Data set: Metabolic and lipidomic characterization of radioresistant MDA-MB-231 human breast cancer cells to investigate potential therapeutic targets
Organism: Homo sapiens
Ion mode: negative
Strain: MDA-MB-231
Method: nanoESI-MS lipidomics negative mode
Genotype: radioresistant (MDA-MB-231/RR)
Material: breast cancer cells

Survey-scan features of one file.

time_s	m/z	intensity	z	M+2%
22	790.4	5.1e3	-	-
22	588.9	4.0e3	-	-
22	836.3	3.0e3	-	-
22	886.6	4.8e3	-	-
22	534.2	3.5e3	-	-
22	746.6	2.9e3	-	-
22	578.0	6.8e3	-	-
22	587.6	6.2e3	-	-
22	556.4	4.2e3	-	-
22	589.3	3.9e3	-	-
22	581.2	3.7e3	-	-
22	721.5	3.2e3	-	-
22	1042.5	3.1e3	1	-
23	761.5	6.6e3	-	-
23	534.1	4.6e3	-	-
23	614.3	4.4e3	-	-
23	581.7	4.2e3	-	-
23	600.1	4.2e3	-	-
23	617.8	3.4e3	-	-
23	633.9	3.2e3	-	-
23	568.1	6.7e3	-	-
23	759.2	5.3e3	-	-
23	749.6	3.1e3	-	-
23	887.6	5.1e3	1	-
23	805.4	4.5e3	-	-
23	776.6	3.0e3	-	-
23	593.6	6.8e3	-	-
23	592.2	6.2e3	-	-
23	784.2	5.1e3	-	-
23	595.5	4.4e3	-	-
23	1068.1	3.5e3	-	-
23	548.1	3.2e3	-	-
23	831.1	3.0e3	-	-
23	577.6	6.3e3	-	-
23	886.6	5.4e3	-	-
23	863.6	4.7e3	-	-
23	632.9	3.4e3	-	-
23	831.6	3.2e3	-	-
23	766.6	3.1e3	-	-
23	808.7	5.7e3	-	-
23	558.1	5.4e3	-	-
23	589.7	5.1e3	-	-
23	834.3	3.9e3	-	-
23	511.1	5.2e3	-	-
23	509.0	5.1e3	-	-
23	534.5	4.6e3	-	-
23	551.3	3.2e3	-	-
23	634.9	3.0e3	-	-
23	718.6	6.8e3	-	-
23	750.6	4.1e3	-	-
23	577.1	3.5e3	-	-
23	804.8	3.0e3	-	-
24	567.1	6.1e3	-	-
24	538.5	5.5e3	-	-
24	568.5	4.5e3	-	-
24	790.7	4.4e3	1	-
24	809.7	4.4e3	-	-
24	599.1	3.9e3	-	-
24	552.2	3.8e3	-	-
24	762.4	3.6e3	1	-
24	775.6	3.6e3	-	-
24	539.0	7.3e3	-	-
24	587.9	6.4e3	-	-
24	589.0	4.9e3	-	-
24	758.1	4.9e3	-	-
24	588.3	4.3e3	-	-
24	640.3	3.8e3	-	-
24	578.3	7.4e3	-	-
24	595.8	6.2e3	-	-
24	599.9	4.9e3	-	-
24	615.4	4.2e3	-	-
24	510.1	3.6e3	-	-
24	598.5	3.4e3	-	-
24	835.7	3.4e3	-	-
24	810.1	3.3e3	1	-
24	626.1	3.1e3	-	-
24	718.5	5.6e3	-	-
24	559.5	5.4e3	-	-
24	534.1	4.4e3	-	-
24	1087.3	2.9e3	-	-
24	580.2	5.6e3	-	-
24	509.4	4.2e3	-	-
24	805.9	3.8e3	-	-
24	1068.5	3.4e3	-	-
24	560.0	5.1e3	-	-
24	533.2	3.2e3	-	-
24	578.0	7.3e3	-	-
24	596.2	7.3e3	-	-
24	834.5	4.1e3	-	-
24	835.5	3.7e3	-	-
24	775.6	3.5e3	-	-
24	609.2	6.8e3	-	-
24	818.4	4.5e3	1	-
24	749.6	3.3e3	-	-
24	569.3	3.2e3	-	-
25	1063.4	3.1e3	-	-
25	553.0	3.1e3	-	-
25	761.1	5.9e3	-	-
25	539.4	5.6e3	-	-
25	550.1	4.6e3	-	-
25	556.8	4.5e3	-	-
25	809.3	4.4e3	-	-
25	630.2	4.3e3	-	-
25	861.5	3.4e3	-	-
25	783.3	3.3e3	-	-
25	886.5	5.4e3	-	-
25	606.9	7.2e3	-	-
25	588.0	6.1e3	-	-
25	576.0	5.5e3	-	-
25	597.8	4.6e3	-	-
25	567.6	4.4e3	-	-
25	549.2	3.6e3	-	-
25	750.5	3.5e3	-	-
25	539.0	7.1e3	-	-
25	606.5	6.2e3	-	-
25	538.2	6.2e3	-	-
25	568.4	5.7e3	-	-
25	719.6	5.2e3	1	-
25	748.6	5.1e3	-	-
25	1062.5	3.4e3	-	-
25	818.8	3.1e3	-	-
25	576.3	4.6e3	-	-
25	606.2	4.6e3	-	-
25	806.9	4.4e3	-	-
25	1038.9	3.1e3	-	-
25	534.6	6.6e3	-	-
25	579.2	5.3e3	-	-
25	616.5	4.6e3	-	-
25	556.9	4.6e3	-	-
25	597.0	4.3e3	-	-
25	569.1	3.8e3	-	-
25	639.3	3.1e3	-	-
25	587.8	5.1e3	-	-
25	617.0	4.8e3	-	-
25	614.7	3.4e3	-	-
26	537.7	4.6e3	-	-
26	1066.5	4.0e3	-	-
26	831.4	3.2e3	-	-
26	631.6	3.2e3	-	-
26	561.1	7.5e3	-	-
26	579.1	5.0e3	-	-
26	556.4	4.7e3	-	-
26	749.5	3.5e3	-	-
26	748.2	3.1e3	-	-
26	719.0	2.9e3	-	-
26	758.3	4.2e3	-	-
26	833.2	3.6e3	-	-
26	832.0	3.3e3	-	-
26	716.5	3.1e3	-	-
26	506.9	2.9e3	-	-
26	511.0	5.5e3	-	-
26	761.6	5.3e3	-	-
26	615.6	5.0e3	-	-
26	833.4	4.2e3	-	-
26	617.9	3.8e3	-	-
26	1068.6	3.8e3	-	-
26	568.1	6.6e3	-	-
26	607.1	5.9e3	-	-
26	613.9	5.4e3	-	-
26	591.2	4.2e3	-	-
26	551.3	3.7e3	-	-
26	605.1	3.2e3	-	-
26	587.9	6.0e3	-	-
26	590.2	5.2e3	-	-
26	509.0	5.1e3	-	-
26	587.8	4.9e3	-	-
26	558.1	4.3e3	-	-
26	819.4	4.1e3	1	-
26	758.7	3.8e3	-	-
26	833.7	3.4e3	1	-
26	598.6	2.9e3	-	-
26	1042.5	3.5e3	1	-
26	1086.8	3.2e3	-	-
26	810.6	2.9e3	-	-
26	807.8	7.3e3	-	-
26	592.1	5.6e3	-	-
26	887.5	4.9e3	-	-
27	632.7	4.2e3	-	-
27	577.1	3.6e3	-	-
27	722.5	3.5e3	-	-
27	641.1	3.3e3	-	-
27	818.6	5.6e3	-	-
27	790.3	5.1e3	1	-
27	806.4	3.8e3	-	-
27	557.2	3.9e3	-	-
27	593.4	3.8e3	-	-
27	614.9	3.4e3	-	-
27	750.6	3.1e3	-	-
27	766.7	2.9e3	-	-
27	602.0	3.5e3	-	-
27	605.9	3.2e3	-	-
27	624.0	3.1e3	-	-
27	785.0	6.0e3	-	-
27	590.0	5.6e3	-	-
27	783.6	4.3e3	-	-
27	719.5	4.0e3	-	-
27	550.6	3.8e3	-	-
27	631.3	3.4e3	-	-
27	1067.2	3.3e3	-	-
27	551.4	3.2e3	-	-
